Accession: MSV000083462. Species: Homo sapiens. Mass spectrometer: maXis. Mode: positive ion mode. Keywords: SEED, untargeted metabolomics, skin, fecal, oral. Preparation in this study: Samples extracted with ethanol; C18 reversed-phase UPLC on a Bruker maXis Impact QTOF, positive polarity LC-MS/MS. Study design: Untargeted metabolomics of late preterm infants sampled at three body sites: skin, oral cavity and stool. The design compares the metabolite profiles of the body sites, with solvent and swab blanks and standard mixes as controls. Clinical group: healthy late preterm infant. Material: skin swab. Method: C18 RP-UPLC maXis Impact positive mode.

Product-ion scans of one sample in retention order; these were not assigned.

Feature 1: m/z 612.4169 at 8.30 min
# Product m/z,Intensity [%]
612.4163,100.0
315.0996,2.2
259.0383,2.1
269.1374,2.0
389.1755,2.0
561.2435,1.8
609.3696,1.5
371.2397,1.5
609.4050,1.4
275.0320,1.3
609.3331,1.3
389.2521,1.2
180.9902,1.2
117.0934,1.1

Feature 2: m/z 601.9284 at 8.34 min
# Product m/z,Intensity [%]
315.0991,100.0
545.2526,47.0
179.0682,40.1
527.2415,36.6
259.0352,35.2
499.2445,31.4
471.1766,26.7
365.1368,23.1
447.2964,17.8
117.0914,16.0
501.2628,14.8
528.2433,13.9
546.2576,13.3
316.1021,12.6

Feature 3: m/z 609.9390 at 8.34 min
# Product m/z,Intensity [%]
563.3848,100.0
447.2990,98.5
337.1023,83.9
608.4031,83.1
283.2696,78.5
265.1171,76.9
389.2564,64.6
607.4308,64.6
175.1329,60.0

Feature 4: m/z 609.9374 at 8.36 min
# Product m/z,Intensity [%]
180.9899,100.0
607.4183,88.9
117.0900,73.1
505.3350,69.0
447.2933,57.9
337.1086,55.6
175.1354,54.4
233.1798,49.7
606.4355,45.6
608.3891,45.0

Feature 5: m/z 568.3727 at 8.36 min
# Product m/z,Intensity [%]
568.3728,100.0
545.3629,8.8
245.1016,7.6
565.4099,7.6
565.3370,6.7
545.8684,6.5
283.2694,5.4

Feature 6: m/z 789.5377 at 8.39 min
# Product m/z,Intensity [%]
789.5369,100.0
551.3231,4.5
445.2308,3.7
337.1084,3.0
309.2807,2.2
365.1351,2.2
787.5180,1.7
475.3157,1.6
310.2802,1.5
787.9421,1.4

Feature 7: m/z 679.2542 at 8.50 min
# Product m/z,Intensity [%]
365.1376,100.0
337.1064,49.2
366.1403,20.9
338.1111,11.0
309.2787,4.9

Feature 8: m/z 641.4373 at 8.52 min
# Product m/z,Intensity [%]
641.4383,100.0
325.1998,9.2
337.1038,7.5
639.3865,2.9
117.0900,1.8
638.3981,1.5
389.2594,1.3
639.4492,1.1
639.9005,1.1

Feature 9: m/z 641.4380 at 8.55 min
# Product m/z,Intensity [%]
641.4368,100.0
325.2007,4.9
337.1060,2.8
117.0927,1.7
639.4024,1.1
638.9258,1.0
326.2011,1.0
389.2584,0.9
175.1350,0.8
447.2927,0.8
639.8825,0.7
638.4331,0.6
338.1104,0.5

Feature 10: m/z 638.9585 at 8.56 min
# Product m/z,Intensity [%]
337.1038,100.0
325.2011,95.2
117.0896,30.7
175.1311,25.7
326.2010,25.0
637.4075,24.0
309.2834,23.2
338.1110,20.8
233.1788,18.2
447.2959,16.6
505.3348,15.6
637.3610,14.7
635.4039,14.1
389.2577,13.5

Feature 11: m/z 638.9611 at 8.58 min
# Product m/z,Intensity [%]
325.2015,100.0
337.1058,72.6
117.0916,25.2
447.2975,23.4
326.2051,19.7
621.4175,18.2
505.3347,17.9
331.2118,17.8
563.3832,17.2
637.3530,16.4
309.2824,15.5
635.4222,14.9
233.1812,13.0
338.1168,11.8

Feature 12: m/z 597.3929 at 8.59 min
# Product m/z,Intensity [%]
597.3897,100.0
574.3975,5.8
574.8895,5.6
595.3759,4.1
595.8623,3.4
261.1433,2.5

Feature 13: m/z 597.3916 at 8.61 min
# Product m/z,Intensity [%]
597.3923,100.0
595.3497,8.7
574.3948,5.1
595.8432,4.0

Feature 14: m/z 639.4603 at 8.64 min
# Product m/z,Intensity [%]
325.2010,100.0
337.1096,74.0
115.0765,25.3
326.2036,24.7
117.0870,18.6
636.4225,18.5
637.4294,17.6
621.4115,14.5
447.3016,14.0

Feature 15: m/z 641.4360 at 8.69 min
# Product m/z,Intensity [%]
641.4355,100.0
337.1067,10.2
325.2006,9.8
639.4257,2.8
326.2025,2.6
115.0745,2.3
639.3820,1.8

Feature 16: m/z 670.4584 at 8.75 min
# Product m/z,Intensity [%]
670.4571,100.0
117.0909,2.2
365.1364,2.0
667.5102,1.9
667.4133,1.8
447.2962,1.6
175.1330,1.5
668.4057,1.5
505.3411,1.3
186.1270,1.2
325.2014,1.1
389.2503,1.0
157.1042,0.9
621.4236,0.8

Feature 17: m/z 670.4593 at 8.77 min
# Product m/z,Intensity [%]
670.4595,100.0
389.2544,1.4
505.3410,1.3
365.1410,1.1
175.1320,1.1
447.2945,1.0
621.4218,1.0
667.4146,0.9
186.1245,0.7
668.4662,0.6
563.3759,0.5
667.5097,0.5

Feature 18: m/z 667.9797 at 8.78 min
# Product m/z,Intensity [%]
365.1401,100.0
447.2958,100.0
117.0917,97.9
563.3805,81.0
175.1363,80.2
505.3362,72.6
389.2520,64.1
337.1005,59.1
665.4518,51.9
665.5087,47.7
621.4222,45.1
325.1988,44.7
186.1210,42.2
157.1012,40.1

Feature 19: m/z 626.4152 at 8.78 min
# Product m/z,Intensity [%]
623.0353,100.0
626.4150,44.6
624.0374,29.6
541.0131,10.2
622.0333,5.1
478.9931,4.9
559.0222,3.5
540.0048,2.8
622.9467,2.7
603.9082,2.6
477.9958,2.5
476.9925,2.4
542.0201,2.2
351.9604,2.2

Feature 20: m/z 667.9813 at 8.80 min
# Product m/z,Intensity [%]
175.1311,100.0
505.3436,95.7
117.0920,92.6
447.2986,86.6
233.1741,76.7
365.1439,75.9
563.3834,72.9
186.1223,68.5
311.2970,62.1
621.3978,60.3
389.2499,56.9
665.4904,53.9
371.2429,53.5
407.2103,49.6

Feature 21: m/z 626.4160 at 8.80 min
# Product m/z,Intensity [%]
623.0361,100.0
626.4133,35.8
624.0358,24.3
541.0134,10.1
478.9931,3.0
540.0112,3.0
622.0346,2.9
623.3846,2.9
559.0239,2.7
603.9136,2.4
603.4083,2.0
476.9968,2.0

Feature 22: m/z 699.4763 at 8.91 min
# Product m/z,Intensity [%]
699.4806,100.0
117.0926,4.5
337.1055,4.0
459.3269,3.1
233.1783,2.1
696.4365,1.9
115.0746,1.9
175.1336,1.8

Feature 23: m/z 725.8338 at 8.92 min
# Product m/z,Intensity [%]
725.8331,100.0
409.7708,6.5
447.2908,6.1
380.2480,5.8
496.3322,5.1
117.0905,4.6
365.1407,4.6
679.4713,4.5
337.1094,4.4
622.3345,4.0
525.3608,3.6
115.0771,3.6
467.3097,3.5
699.9808,3.4

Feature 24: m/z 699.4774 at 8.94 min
# Product m/z,Intensity [%]
699.4790,100.0
337.1067,2.3
117.0924,2.1
175.1350,1.9
505.3348,1.8
621.4211,1.5
447.2960,1.3
186.1242,1.2
563.3798,1.0
384.3294,0.9
697.4587,0.9
679.4639,0.8
448.2928,0.8
261.1098,0.8

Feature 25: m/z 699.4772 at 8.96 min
# Product m/z,Intensity [%]
699.4775,100.0
117.0910,2.3
563.3737,1.4
389.2491,1.3
447.2925,1.3
621.4260,1.2
337.1056,1.0
175.1323,0.9
331.2062,0.8
233.1753,0.7
99.0813,0.7
459.3213,0.6
505.3340,0.6
679.4617,0.5

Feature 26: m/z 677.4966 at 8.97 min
# Product m/z,Intensity [%]
365.1367,100.0
337.1059,46.1
366.1405,16.6
117.0907,9.3
338.1099,7.9
108.0854,6.7
115.0752,5.6
175.1318,4.9
157.1250,4.6
99.0795,4.4
137.1065,3.9
87.0436,3.7
233.1746,3.0
365.0622,2.5

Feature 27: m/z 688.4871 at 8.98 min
# Product m/z,Intensity [%]
117.0910,100.0
447.2943,87.5
389.2524,74.0
505.3353,67.4
563.3793,60.9
175.1328,57.8
621.4167,53.4
679.4638,41.4
313.1976,38.5
233.1746,30.0
115.0754,27.5
157.1044,26.9
157.1219,24.0
331.2091,22.8

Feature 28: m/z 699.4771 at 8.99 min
# Product m/z,Intensity [%]
699.4778,100.0
117.0905,1.9
447.2946,1.8
175.1330,1.4
186.1243,1.1
389.2487,1.0
621.4139,0.8
505.3316,0.7
157.1069,0.7
331.2081,0.7
563.3783,0.6
337.1030,0.6
233.1757,0.6
313.1928,0.6

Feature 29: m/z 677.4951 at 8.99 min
# Product m/z,Intensity [%]
365.1374,100.0
337.1049,43.5
366.1408,22.6
117.0908,11.2
108.0864,11.1
338.1097,10.3
175.1331,10.0
157.1234,6.6
233.1755,5.8
115.0759,5.4
99.0795,5.4
137.1068,5.1
87.0436,3.1

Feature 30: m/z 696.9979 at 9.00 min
# Product m/z,Intensity [%]
389.2558,100.0
117.0913,82.4
447.2910,77.9
186.1243,64.3
563.3716,56.8
621.4136,46.7
505.3402,39.0
679.4673,38.8
175.1345,32.6
233.1719,32.4
313.1962,31.6
157.1043,28.7
695.4738,26.9
445.2810,24.6
